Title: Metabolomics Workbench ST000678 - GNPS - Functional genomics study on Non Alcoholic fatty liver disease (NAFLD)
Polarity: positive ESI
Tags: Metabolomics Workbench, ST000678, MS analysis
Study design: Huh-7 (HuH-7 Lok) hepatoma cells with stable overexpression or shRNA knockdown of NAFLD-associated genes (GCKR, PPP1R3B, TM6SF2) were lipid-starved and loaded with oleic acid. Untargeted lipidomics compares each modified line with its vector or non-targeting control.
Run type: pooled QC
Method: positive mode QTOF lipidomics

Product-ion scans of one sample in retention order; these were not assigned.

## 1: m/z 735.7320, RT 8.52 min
59.0624:1
88.1129:17
184.0750:6
185.0742:1
264.2698:3
630.6243:11
631.5878:1
648.6272:6
675.5093:2
675.5941:1
700.6108:2
700.7148:1
702.5127:1
735.7272:100

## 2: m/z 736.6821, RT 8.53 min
88.1133:100
184.0717:11
431.2855:12
630.6122:31
631.6201:37
648.6149:16
649.6414:19
676.4873:14
683.5647:8
701.5548:11
701.5906:18
701.6324:8
719.5203:10
736.6713:95

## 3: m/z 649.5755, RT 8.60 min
250.2520:1
251.2564:1
262.2523:17
263.2550:15
264.2671:5
265.2704:4
280.2655:2
281.2690:2
341.3035:5
601.6057:2
613.6070:12
630.6159:2
631.5534:1
631.6196:100

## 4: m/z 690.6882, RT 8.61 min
59.0622:13
297.2576:7
315.2654:18
339.2911:12
341.3047:100
363.2900:5
367.3185:25
369.3400:28
389.3050:21
391.3182:15
632.6420:6
655.5692:94
673.5775:72
690.6901:92

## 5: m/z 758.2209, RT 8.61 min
147.0644:1
184.0722:2
207.0303:1
221.0835:3
267.0005:1
281.0485:15
326.9685:2
341.0172:6
355.0729:5
415.0359:4
429.0880:8
503.1086:10
673.6271:1
758.2217:100

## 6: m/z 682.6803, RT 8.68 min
59.0630:11
340.2972:8
341.2953:7
382.3408:11
423.3641:6
497.2698:12
552.3356:7
553.3397:14
609.3928:23
619.6190:16
637.6287:8
647.5895:78
665.4615:100
665.5882:18

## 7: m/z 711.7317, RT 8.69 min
59.0636:8
88.1122:22
383.3269:3
431.3082:4
606.6076:4
620.6349:6
623.4980:4
624.6346:9
638.6332:4
669.5110:4
709.4912:3
711.7276:100

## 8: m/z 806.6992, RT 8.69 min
507.4032:42
521.4543:20
523.4673:30
533.4203:30
535.4327:67
537.4545:49
547.4744:71
549.4865:100
561.4542:41
563.4665:32
575.4978:34
724.5834:45
771.6464:34
789.6609:28

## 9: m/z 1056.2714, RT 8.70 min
266.9974:2
281.0489:3
339.2916:1
341.0130:4
355.0683:11
371.1008:15
429.0897:7
445.1203:8
503.1094:2
519.1381:2
577.5217:2
603.5331:17
1039.7899:2
1056.2778:100

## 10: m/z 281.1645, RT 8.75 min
93.0354:1
121.0295:4
122.0313:3
123.0355:3
149.0238:58
150.0275:78
151.0282:100
205.0827:3
206.0901:8
207.0924:15
239.1582:1
281.1660:22

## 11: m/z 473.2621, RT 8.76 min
59.0624:12
59.0702:4
88.1129:2
102.1288:1
339.2105:2
413.2520:5
413.2758:6
473.2650:100

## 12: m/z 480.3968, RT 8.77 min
88.1128:52
89.1162:27
90.1195:6
167.9945:18
399.3631:4
462.2445:4
462.2607:8
463.3771:1
463.4181:12
480.3923:100
